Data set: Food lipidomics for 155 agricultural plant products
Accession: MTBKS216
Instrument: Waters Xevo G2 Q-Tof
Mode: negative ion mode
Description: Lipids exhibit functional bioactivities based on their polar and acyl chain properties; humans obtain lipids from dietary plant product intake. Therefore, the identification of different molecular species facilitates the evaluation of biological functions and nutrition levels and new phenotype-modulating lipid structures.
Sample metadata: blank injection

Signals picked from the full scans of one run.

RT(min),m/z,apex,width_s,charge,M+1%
12.87,123.055,2.4e2,2,-,-
12.87,136.051,2.0e2,2,-,-
12.87,245.896,1.5e2,4,-,-
12.87,106.044,1.4e2,1,-,-
12.88,216.882,1.6e2,3,-,-
12.89,124.057,1.8e2,4,-,-
12.90,168.887,1.2e2,2,-,-
12.90,162.844,1.4e2,2,-,-
12.91,141.871,1.4e2,2,-,-
12.92,137.035,1.7e2,2,-,-
12.92,121.041,1.3e2,2,-,-
12.92,324.720,2.0e2,2,-,-
12.92,187.938,1.3e2,2,-,-
12.92,146.942,1.2e2,2,-,-
12.93,144.882,3.6e2,2,-,-
12.93,122.038,7.3e1,2,-,-
12.93,134.037,1.6e2,2,-,-
12.94,106.042,1.6e2,2,-,-
12.97,141.865,1.5e2,3,-,-
12.97,189.861,2.4e2,2,-,-
12.97,148.047,1.2e2,3,-,-
12.97,107.026,1.7e2,5,-,-
12.97,146.882,1.3e2,2,-,-
12.97,136.057,1.0e2,3,-,-
12.99,121.038,1.8e2,2,-,-
13.01,144.881,2.6e2,2,-,-
13.01,182.838,1.7e2,3,-,-
13.01,164.836,3.9e2,3,-,-
13.03,143.867,2.4e2,2,-,-
13.03,123.055,1.1e2,2,-,-
13.04,134.866,2.0e2,2,-,-
13.04,219.845,2.2e2,2,-,-
13.04,134.036,1.7e2,5,-,-
13.05,136.050,1.7e2,3,-,-
13.05,124.053,2.0e2,1,-,-
13.06,221.844,1.1e2,3,-,-
13.06,214.877,2.9e2,2,-,-
13.06,141.869,1.3e2,4,-,-
13.07,188.974,2.8e2,2,-,-
13.08,134.863,2.4e2,2,-,-
13.08,623.807,6.2e1,2,-,-
13.09,132.869,1.9e2,3,-,-
13.09,304.919,1.5e2,2,-,-
13.10,324.716,2.2e2,6,-,-
13.10,122.896,8.2e1,2,-,-
13.10,172.865,7.1e1,2,-,-
13.10,318.716,2.2e2,5,-,-
13.10,123.055,1.3e2,5,-,-
13.11,219.846,2.8e2,3,-,-
13.11,121.042,2.0e2,2,-,-
13.11,142.885,1.8e2,3,-,-
13.12,146.963,3.9e2,2,-,-
13.12,130.968,2.4e2,2,-,-
13.12,141.869,2.8e2,1,-,-
13.13,210.950,2.1e2,3,-,-
13.13,134.037,2.7e2,2,-,-
13.14,107.024,2.3e2,2,-,-
13.14,121.041,1.8e2,3,-,-
13.14,131.036,1.5e2,2,-,-
13.14,219.843,2.6e2,2,-,-
13.14,142.883,2.1e2,2,-,-
13.14,180.921,2.8e2,2,-,-
13.14,189.854,2.6e2,3,-,-
13.15,261.891,1.3e2,3,-,-
13.15,182.926,1.1e2,1,-,-
13.16,132.864,2.0e2,2,-,-
13.16,130.971,1.6e2,2,-,-
13.16,124.052,8.9e1,2,-,-
13.17,203.942,1.5e2,2,-,-
13.17,210.943,1.1e2,2,-,-
13.17,214.879,4.0e2,4,-,-
13.17,320.716,3.8e2,5,-,-
13.19,180.925,3.1e2,2,-,-
13.19,144.880,2.2e2,3,-,-
13.19,134.865,3.7e2,3,-,-
13.19,219.846,3.3e2,2,-,-
13.20,146.970,2.5e2,2,-,-
13.20,168.889,2.2e2,5,-,-
13.21,141.868,2.2e2,2,-,-
13.21,146.965,1.8e2,2,-,-
13.21,148.049,1.3e2,2,-,-
13.22,276.740,1.7e2,2,-,-
13.22,324.712,2.6e2,1,-,-
13.22,322.711,2.5e2,3,-,-
13.22,210.950,1.6e2,5,-,-
13.23,136.859,2.3e2,2,-,-
13.23,143.864,1.4e2,3,-,-
13.23,102.953,1.2e2,2,-,-
13.23,318.720,1.0e2,3,-,-
13.24,106.041,1.7e2,2,-,-
13.25,146.972,2.8e2,2,-,-
13.25,166.910,1.2e2,3,-,-
13.26,182.922,3.6e2,4,-,-
13.26,121.042,2.5e2,2,-,-
13.27,180.920,3.4e2,2,-,-
13.27,123.904,1.4e2,2,-,-
13.27,130.966,1.4e2,3,-,-
13.27,197.807,7.4e1,2,-,-
13.28,219.848,3.4e2,3,-,-
13.28,136.047,2.5e2,2,-,-
13.28,121.037,1.4e2,2,-,-
13.29,278.738,1.9e2,2,-,-
13.29,216.879,2.7e2,3,-,-
13.29,320.719,2.6e2,6,-,-
13.29,102.949,2.0e2,2,-,-
13.31,136.862,2.0e2,6,-,-
13.31,182.836,1.1e2,3,-,-
13.31,274.747,2.0e2,2,-,-
13.32,322.714,3.0e2,1,-,-
13.32,210.945,1.1e2,2,-,-
13.32,125.036,6.4e1,3,-,-
13.32,320.715,2.7e2,3,-,-
13.32,221.844,1.9e2,4,-,-
13.32,189.859,3.8e2,3,-,-
13.32,121.044,3.8e2,2,-,-
13.34,166.909,1.1e2,3,-,-
13.34,162.844,2.4e2,3,-,-
13.34,160.844,3.1e2,5,-,-
13.34,170.885,1.4e2,4,-,-
13.36,322.714,3.2e2,2,-,-
13.36,164.835,1.2e2,2,-,-
13.36,216.877,1.2e2,3,-,-
13.36,143.869,3.0e2,2,-,-
13.36,142.884,3.0e2,2,-,-
13.36,214.887,2.1e2,3,-,-
13.36,243.906,1.8e2,3,-,-
13.36,219.843,1.6e2,2,-,-
13.36,144.881,2.3e2,7,-,-
13.36,123.057,1.7e2,2,-,-
13.36,341.055,1.2e2,2,-,-
13.36,145.860,8.0e1,1,-,-
13.37,322.719,2.7e2,5,-,-
13.37,136.867,8.8e1,2,-,-
13.37,138.020,7.0e1,2,-,-
13.38,143.864,2.9e2,4,-,-
13.38,276.749,1.3e2,2,-,-
13.38,174.953,2.6e2,2,-,-
13.38,106.044,2.4e2,2,-,-
13.38,137.007,1.4e2,4,-,-
13.39,214.880,3.3e2,4,-,-
13.39,191.857,1.3e2,4,-,-
13.40,141.873,2.7e2,2,-,-
13.40,140.026,1.0e2,2,-,-
13.41,141.868,3.0e2,8,-,-
13.41,123.058,2.3e2,2,-,-
13.43,322.716,2.6e2,2,-,-
13.43,214.883,2.5e2,3,-,-
13.43,146.965,2.4e2,2,-,-
13.43,142.879,9.8e1,3,-,-
13.43,144.877,2.5e2,3,-,-
13.43,145.862,9.7e1,2,-,-
13.44,195.813,1.5e2,3,-,-
13.45,136.861,2.4e2,3,-,-
13.45,123.058,1.7e2,1,-,-
13.46,102.947,2.7e2,2,-,-
13.46,107.023,1.7e2,1,-,-
13.46,341.039,1.2e2,2,-,-
13.46,274.742,3.2e2,2,-,-
13.46,168.889,3.6e2,2,-,-
13.47,143.867,2.5e2,2,-,-
13.47,160.845,4.0e2,2,-,-
13.47,166.908,1.9e2,2,-,-
13.48,280.735,6.3e1,2,-,-
13.49,170.882,1.5e2,2,-,-
13.50,320.716,3.8e2,2,-,-
13.50,134.034,1.5e2,2,-,-
13.50,174.958,2.6e2,1,-,-
13.50,197.807,1.4e2,3,-,-
13.51,168.886,2.8e2,3,-,-
13.51,324.711,1.6e2,2,-,-
13.51,168.905,9.6e1,1,-,-
13.51,322.709,2.1e2,3,-,-
13.51,249.978,1.6e2,2,-,-
13.51,146.962,1.5e2,2,-,-
13.51,142.883,2.1e2,3,-,-
13.51,144.878,2.0e2,1,-,-
13.52,168.890,2.1e2,2,-,-
13.52,166.904,1.6e2,2,-,-
13.52,228.980,1.1e2,1,-,-
13.53,278.741,3.8e2,2,-,-
13.53,210.948,3.8e2,1,-,-
13.53,221.850,1.3e2,2,-,-
13.54,141.865,3.8e2,2,-,-
13.55,168.024,7.5e1,2,-,-
13.56,168.888,2.9e2,1,-,-
13.56,322.715,2.5e2,4,-,-
13.56,184.920,2.3e2,2,-,-
13.56,162.839,1.8e2,2,-,-
13.56,102.950,1.6e2,2,-,-
13.56,136.053,1.3e2,2,-,-
13.57,221.804,2.2e2,1,-,-
13.57,274.741,1.4e2,2,-,-
13.58,276.741,2.5e2,5,-,-
13.58,206.975,2.3e2,1,-,-
13.58,162.842,2.2e2,4,-,-
13.58,134.037,1.1e2,3,-,-
13.58,143.867,2.7e2,1,-,-
13.58,174.959,2.5e2,1,-,-
13.58,136.864,2.4e2,2,-,-
13.58,230.768,9.9e1,2,-,-
13.58,184.915,6.5e1,1,-,-
13.59,168.886,2.2e2,1,-,-
13.59,341.051,1.8e2,2,-,-
13.60,130.043,1.2e2,2,-,-
13.60,219.849,2.8e2,1,-,-
13.60,144.883,1.7e2,3,-,-
13.60,168.908,1.4e2,1,-,-
13.61,189.859,3.1e2,3,-,-
13.61,195.907,1.7e2,3,-,-
13.62,205.939,1.7e2,1,-,-
13.62,160.847,2.3e2,1,-,-
13.63,184.916,2.1e2,2,-,-
13.63,109.045,4.0e2,2,-,-
13.63,168.884,2.3e2,2,-,-
13.63,174.958,2.2e2,1,-,-
13.64,195.911,1.3e2,2,-,-
13.65,210.952,3.2e2,3,-,-
13.65,219.846,2.4e2,4,-,-
13.65,243.897,1.6e2,1,-,-
13.66,221.840,2.5e2,2,-,-
13.66,144.879,2.8e2,1,-,-
13.66,133.043,1.8e2,2,-,-
13.66,206.977,2.8e2,2,-,-
13.66,142.885,1.7e2,2,-,-
13.67,278.737,1.7e2,3,-,-
13.67,136.050,1.4e2,3,-,-
13.67,122.891,8.2e1,2,-,-
13.68,168.887,3.7e2,2,-,-
13.68,106.042,3.0e2,2,-,-
13.68,252.996,1.4e2,3,-,-
13.68,134.038,1.2e2,3,-,-
13.69,170.884,2.7e2,1,-,-
13.69,214.882,2.2e2,3,-,-
13.70,163.908,9.7e1,2,-,-
13.71,341.054,3.5e2,2,-,-
13.71,276.742,2.3e2,2,-,-
13.71,136.864,2.5e2,6,-,-
13.71,232.763,1.9e2,2,-,-
13.71,280.740,1.9e2,3,-,-
13.71,174.956,1.6e2,2,-,-
13.72,178.975,2.7e2,2,-,-
13.72,121.036,2.1e2,2,-,-
13.73,146.964,2.2e2,2,-,-
13.73,234.761,2.1e2,2,-,-
13.73,136.861,2.4e2,3,-,-
13.74,144.889,9.1e1,2,-,-
13.74,214.877,1.7e2,1,-,-
13.74,163.907,6.2e1,2,-,-
13.75,219.849,2.0e2,3,-,-
13.75,164.838,1.2e2,2,-,-
13.75,232.769,3.0e2,4,-,-
13.75,149.914,2.2e2,3,-,-
13.75,170.880,1.6e2,2,-,-
13.75,295.042,1.2e2,2,-,-
13.75,136.047,1.1e2,2,-,-
13.76,168.888,2.6e2,3,-,-
13.76,143.865,2.0e2,2,-,-
13.76,119.027,1.1e2,1,-,-
13.76,255.824,7.5e1,2,-,-
13.77,182.838,1.1e2,2,-,-
13.77,322.709,3.6e2,3,-,-
13.77,197.808,1.4e2,2,-,-
13.78,276.741,2.8e2,2,-,-
13.78,107.026,1.7e2,2,-,-
13.79,160.843,2.3e2,3,-,-
13.79,174.955,2.0e2,2,-,-
13.80,324.715,1.4e2,1,-,-
13.80,147.020,1.0e2,1,-,-
13.81,230.768,1.5e2,2,-,-
13.82,232.769,2.2e2,1,-,-
13.82,125.898,1.1e2,2,-,-
13.82,107.023,1.1e2,1,-,-
13.83,322.715,3.8e2,3,-,-
13.83,189.856,3.7e2,3,-,-
13.83,144.880,2.0e2,5,-,-
13.83,146.966,1.4e2,2,-,-
13.83,170.883,1.7e2,2,-,-
13.85,160.844,4.0e2,2,-,-
13.85,214.885,2.7e2,2,-,-
13.85,130.041,2.1e2,2,-,-
13.86,219.846,2.4e2,1,-,-
13.86,203.943,1.5e2,1,-,-
13.87,320.719,2.1e2,3,-,-
13.87,159.887,1.6e2,2,-,-
13.88,107.026,1.6e2,4,-,-
13.88,121.043,1.2e2,3,-,-
13.88,119.026,9.6e1,4,-,-
13.89,122.894,2.1e2,2,-,-
13.89,165.907,8.2e1,2,-,-
13.89,197.908,6.4e1,2,-,-
13.89,106.042,2.4e2,2,-,-
13.89,168.882,1.8e2,2,-,-
13.90,142.884,2.7e2,1,-,-
13.90,182.838,1.2e2,1,-,-
13.90,160.842,3.7e2,1,-,-
13.90,276.739,2.2e2,3,-,-
13.90,123.901,8.5e1,3,-,-
13.91,219.845,4.0e2,2,-,-
13.91,320.714,2.6e2,3,-,-
13.91,136.865,3.2e2,2,-,-
13.91,243.897,2.5e2,4,-,-
13.91,206.974,2.3e2,1,-,-
13.92,214.880,2.6e2,2,-,-
13.92,106.037,3.2e2,2,-,-
13.92,320.722,2.2e2,3,-,-
13.92,184.920,2.0e2,2,-,-
13.92,146.965,9.7e1,4,-,-
13.92,184.948,1.9e2,2,-,-
13.93,142.882,3.8e2,2,-,-
13.93,197.807,2.1e2,3,-,-
13.93,162.839,2.3e2,4,-,-
13.93,232.766,2.2e2,1,-,-
13.93,136.052,1.9e2,1,-,-
13.93,295.044,1.7e2,2,-,-
13.94,144.020,1.0e2,2,-,-
13.94,228.983,9.8e1,2,-,-
13.94,322.715,3.8e2,2,-,-
13.95,189.856,3.3e2,2,-,-
13.95,214.882,2.0e2,2,-,-
13.95,178.980,1.7e2,2,-,-
13.95,137.006,8.8e1,3,-,-
13.95,195.903,2.1e2,4,-,-
13.96,143.868,1.7e2,2,-,-
13.96,189.861,3.4e2,3,-,-
13.96,206.975,2.7e2,2,-,-
13.96,144.882,2.1e2,3,-,-
13.97,168.886,3.4e2,1,-,-
13.97,109.043,3.2e2,2,-,-
13.97,243.903,2.9e2,3,-,-
13.97,119.023,1.4e2,1,-,-
13.97,255.825,8.2e1,2,-,-
13.98,122.893,2.4e2,1,-,-
13.98,184.947,1.5e2,3,-,-
13.98,120.057,1.2e2,2,-,-
13.99,136.860,3.6e2,1,-,-
13.99,216.879,1.5e2,3,-,-
13.99,168.908,1.3e2,2,-,-
13.99,102.950,1.0e2,2,-,-
13.99,148.054,2.6e2,3,-,-
13.99,178.977,2.6e2,2,-,-
13.99,322.716,2.3e2,2,-,-
13.99,159.887,5.4e1,1,-,-
14.00,166.908,1.8e2,3,-,-
14.00,121.040,1.4e2,3,-,-
14.00,143.859,1.6e2,2,-,-
14.00,256.960,1.8e2,1,-,-
14.00,206.971,1.7e2,3,-,-
14.00,107.026,1.4e2,1,-,-
14.00,149.911,1.2e2,5,-,-
14.01,132.872,2.6e2,2,-,-
14.02,160.847,2.4e2,2,-,-
14.02,144.883,3.1e2,3,-,-
14.02,320.719,2.8e2,2,-,-
14.02,162.838,2.0e2,2,-,-
14.02,324.717,9.1e1,4,-,-
14.03,219.843,3.0e2,2,-,-
14.04,341.052,1.8e2,4,-,-
14.04,214.884,2.6e2,2,-,-
14.05,221.844,2.8e2,3,-,-
14.05,278.740,9.5e1,3,-,-
14.05,142.880,2.8e2,2,-,-
14.05,174.961,8.5e1,2,-,-
14.06,146.883,1.0e2,2,-,-
14.06,276.733,2.5e2,2,-,-
14.07,232.765,2.4e2,4,-,-
14.07,137.009,1.7e2,2,-,-
14.07,146.966,8.7e1,2,-,-
14.07,122.897,5.6e1,2,-,-
14.07,189.858,3.4e2,3,-,-
14.07,136.861,3.1e2,3,-,-
14.07,136.051,1.9e2,1,-,-
14.07,164.835,8.1e1,4,-,-
14.08,143.863,1.6e2,2,-,-
14.09,163.907,5.4e1,2,-,-
14.09,174.956,3.4e2,2,-,-
14.09,318.716,9.1e1,5,-,-
14.10,142.882,1.8e2,1,-,-
14.10,169.874,1.3e2,1,-,-
14.11,166.909,2.8e2,2,-,-
14.12,206.972,2.1e2,4,-,-
14.12,278.743,1.8e2,2,-,-
14.13,143.867,2.5e2,2,-,-
14.13,170.887,1.6e2,1,-,-
14.14,109.038,2.6e2,2,-,-
14.14,137.010,1.7e2,2,-,-
14.14,324.720,1.5e2,2,-,-
14.14,160.834,1.4e2,2,-,-
14.14,107.028,1.2e2,1,-,-
14.14,207.915,6.8e1,4,-,-
14.15,178.979,2.4e2,1,-,-
14.15,122.892,1.6e2,1,-,-
14.15,341.047,1.4e2,1,-,-
14.15,214.882,4.0e2,2,-,-
14.15,141.869,3.1e2,3,-,-
14.15,195.906,2.3e2,2,-,-
14.15,320.721,2.2e2,5,-,-
14.16,160.847,1.8e2,3,-,-
14.16,216.879,1.3e2,3,-,-
14.17,219.847,2.7e2,2,-,-
14.18,184.951,2.1e2,3,-,-
